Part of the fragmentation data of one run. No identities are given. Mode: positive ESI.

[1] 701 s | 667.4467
87.052 10
117.097 8
158.968 9
226.955 12
409.270 9
410.261 6
438.291 10
438.791 8
447.295 6
467.314 8
496.329 8
525.350 9
554.377 11
562.368 7
583.399 6
584.396 7
621.406 6
667.449 100

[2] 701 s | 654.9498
117.098 43
388.243 41
424.273 49
438.287 45
446.290 44
453.294 49
467.308 42
468.310 42
482.312 44
482.816 53
496.333 58
511.337 48
533.355 43
540.357 76
652.445 98
652.689 100
652.939 54
653.413 44

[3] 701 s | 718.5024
117.096 71
175.138 63
186.129 41
233.179 44
380.249 66
389.252 55
409.269 78
438.289 98
447.292 100
467.310 98
496.334 67
505.336 99
525.353 69
554.373 52
563.378 67
621.416 72
679.458 79
714.976 54

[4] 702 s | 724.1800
117.097 69
175.138 40
380.248 55
389.254 71
409.268 85
438.290 100
438.791 45
447.295 94
467.310 90
467.813 44
496.330 80
496.834 45
505.334 75
525.352 64
554.371 53
563.376 71
621.419 81
679.460 89

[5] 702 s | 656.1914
117.096 4
380.248 6
447.287 4
453.295 6
467.315 4
482.317 6
489.321 4
490.314 5
496.332 5
511.338 4
525.352 6
540.352 4
563.365 4
569.386 6
584.393 4
652.434 4
652.935 6
656.190 100

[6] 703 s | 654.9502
115.081 35
117.096 37
419.263 39
438.289 42
453.295 53
467.311 51
496.330 45
525.354 41
540.354 41
554.372 36
554.871 36
569.384 39
612.413 34
651.438 59
652.109 42
652.434 100
652.683 41
652.938 35

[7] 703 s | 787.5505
115.082 57
117.097 100
157.127 55
175.137 62
409.267 72
417.265 70
446.286 58
463.290 59
475.311 66
496.334 66
504.330 61
525.351 60
533.345 92
563.378 66
740.169 58
740.506 84
784.538 63
785.532 74

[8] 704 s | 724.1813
117.097 62
175.138 47
380.249 46
389.254 65
409.270 80
438.290 88
438.793 42
447.294 80
467.311 100
467.813 40
496.332 77
496.833 39
505.336 69
525.354 58
554.373 44
563.379 62
621.420 74
679.461 79

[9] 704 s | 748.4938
117.098 2
724.829 2
725.498 89
725.737 2
725.833 100
726.081 3
726.168 76
726.265 3
726.503 43
726.837 20
727.178 7
728.494 2
728.742 2
728.987 3
744.835 16
745.181 12
745.505 8
745.836 4

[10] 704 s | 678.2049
99.087 8
409.273 8
438.287 15
439.280 7
447.293 8
460.307 8
468.302 7
491.312 8
496.330 11
525.353 11
525.859 12
547.362 9
554.378 8
555.363 9
578.365 10
675.449 16
675.952 15
678.201 100

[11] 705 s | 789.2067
117.096 5
157.126 3
175.138 4
405.249 3
409.268 4
417.267 4
438.292 4
446.286 3
467.311 3
475.308 5
562.374 5
563.376 3
621.423 4
725.499 3
737.503 3
740.511 3
786.021 3
789.207 100

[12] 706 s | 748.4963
117.097 3
226.958 2
703.979 2
725.152 2
725.498 91
725.834 100
726.168 63
726.503 42
726.839 16
727.173 4
728.485 2
744.503 3
744.837 20
745.179 16
745.511 10
745.859 5
746.176 3
748.503 2

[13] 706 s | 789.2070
117.097 4
175.138 3
388.246 4
409.270 3
467.311 4
475.310 4
496.331 3
504.333 4
505.334 4
533.353 3
562.372 4
563.375 4
621.421 4
725.501 3
740.171 3
740.510 4
753.498 3
789.208 100

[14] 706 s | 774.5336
117.097 6
157.129 4
395.255 5
409.269 5
419.265 4
424.273 4
438.293 4
453.294 5
467.311 6
482.318 5
511.337 5
540.360 4
569.383 4
679.459 4
725.500 10
725.835 12
726.168 7
774.533 100

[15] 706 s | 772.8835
117.097 42
157.127 30
226.958 46
424.275 36
438.296 31
447.293 39
453.297 30
496.334 32
505.336 34
511.338 44
621.423 31
725.499 78
725.833 100
726.165 69
726.507 46
737.504 33
769.532 34
769.855 34

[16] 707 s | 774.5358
117.097 4
389.252 3
409.274 4
424.275 4
447.295 4
453.294 6
467.315 6
482.316 5
496.335 4
511.336 4
525.348 4
725.500 9
725.837 10
726.171 7
726.507 4
737.499 4
767.509 3
774.533 100

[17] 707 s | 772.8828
117.097 28
157.127 30
175.140 26
186.131 30
226.956 37
233.179 25
424.276 28
438.293 27
447.293 25
467.313 26
482.321 29
496.336 37
725.499 74
725.838 100
726.168 53
737.505 24
767.511 26
769.524 30

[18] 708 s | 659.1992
117.096 3
226.954 3
389.258 3
409.268 3
447.298 3
467.313 3
496.340 3
505.329 3
554.377 3
583.391 3
655.938 49
656.190 100
656.443 72
656.694 34
656.940 20
657.191 7
657.449 4
659.201 42

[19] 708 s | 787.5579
99.087 39
117.097 100
175.140 41
186.131 39
388.246 46
389.255 43
409.272 39
417.262 39
438.288 65
446.290 42
447.293 42
475.309 46
496.327 41
504.328 72
725.498 38
737.504 41
785.519 49
786.013 56

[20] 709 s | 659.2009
380.250 3
438.793 3
453.296 3
467.314 4
496.335 4
525.358 4
554.372 3
644.942 3
645.182 7
645.435 6
655.939 45
656.191 100
656.442 77
656.693 42
656.943 23
657.197 7
657.453 3
659.202 53

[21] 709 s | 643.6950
157.127 23
433.285 18
438.291 52
438.789 19
460.305 25
461.289 19
467.314 28
489.325 20
525.356 32
554.367 24
576.382 20
577.390 24
617.911 20
640.413 100
640.912 93
641.422 58
641.690 27
641.922 27

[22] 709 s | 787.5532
117.097 73
157.129 62
175.138 100
417.265 65
438.291 75
447.298 77
463.295 58
467.310 57
475.314 58
504.324 61
505.334 54
533.347 57
621.411 54
695.468 64
725.838 61
784.541 60
785.518 79
786.019 77

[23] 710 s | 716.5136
117.097 28
175.138 26
380.248 21
389.253 24
409.269 33
438.292 36
447.296 27
467.313 29
496.334 37
505.336 23
525.356 26
679.457 24
713.744 23
713.992 33
714.238 26
714.476 71
714.727 100
714.978 72

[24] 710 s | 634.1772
87.052 4
90.983 7
158.970 14
226.955 26
380.246 3
402.264 5
403.264 3
438.292 4
447.298 4
467.314 4
489.332 4
496.330 6
548.347 3
583.389 4
630.927 3
631.404 12
632.409 7
634.178 100

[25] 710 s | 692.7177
175.137 10
226.958 7
380.252 11
409.269 11
446.289 7
447.292 8
467.314 10
525.358 11
525.854 7
554.365 9
583.385 8
606.397 7
621.420 7
689.206 10
689.464 20
689.705 12
690.467 8
692.713 100

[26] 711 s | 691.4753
117.095 39
175.137 45
226.956 55
233.180 31
380.245 30
409.269 48
438.289 39
447.290 35
467.309 29
525.351 33
555.357 35
583.392 33
679.465 30
688.953 40
689.208 71
689.459 100
689.707 46
691.470 75

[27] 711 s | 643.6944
133.090 20
371.242 18
380.246 26
389.252 23
409.268 19
431.280 17
438.295 23
460.301 23
489.324 22
496.335 19
496.836 18
518.850 17
554.377 26
599.896 16
640.409 100
640.913 86
641.416 52
641.917 25

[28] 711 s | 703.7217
90.985 10
99.087 10
108.093 13
117.097 12
157.126 11
175.137 10
226.956 43
389.249 10
438.293 12
467.313 15
467.811 11
496.328 15
525.354 12
525.853 11
554.371 11
569.384 11
583.392 13
703.722 100

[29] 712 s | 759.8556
117.096 4
402.262 4
409.269 4
431.282 5
438.290 4
438.789 4
460.306 5
467.310 6
489.321 4
496.331 4
505.337 4
518.345 4
737.498 4
740.171 4
740.511 4
756.493 3
756.997 4
759.856 100

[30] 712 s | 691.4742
117.097 48
157.127 45
175.138 57
233.178 46
438.290 60
447.290 41
467.307 49
489.319 40
496.330 40
496.829 50
504.328 40
525.347 66
554.375 47
563.362 43
612.921 41
688.958 74
689.212 55
689.452 100

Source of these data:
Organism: Mus musculus
Acquired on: impact
This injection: health: Chagas disease (infected); time: day 0 post-infection; latitude and longitude as deposited: 32.84 N, 117.26 W; treatment: Trypanosoma cruzi infection (CL+Luc); infection phase: pre; material: feces; extract: 50% methanol; method: LC-MS C18 positive ESI, maXis Impact
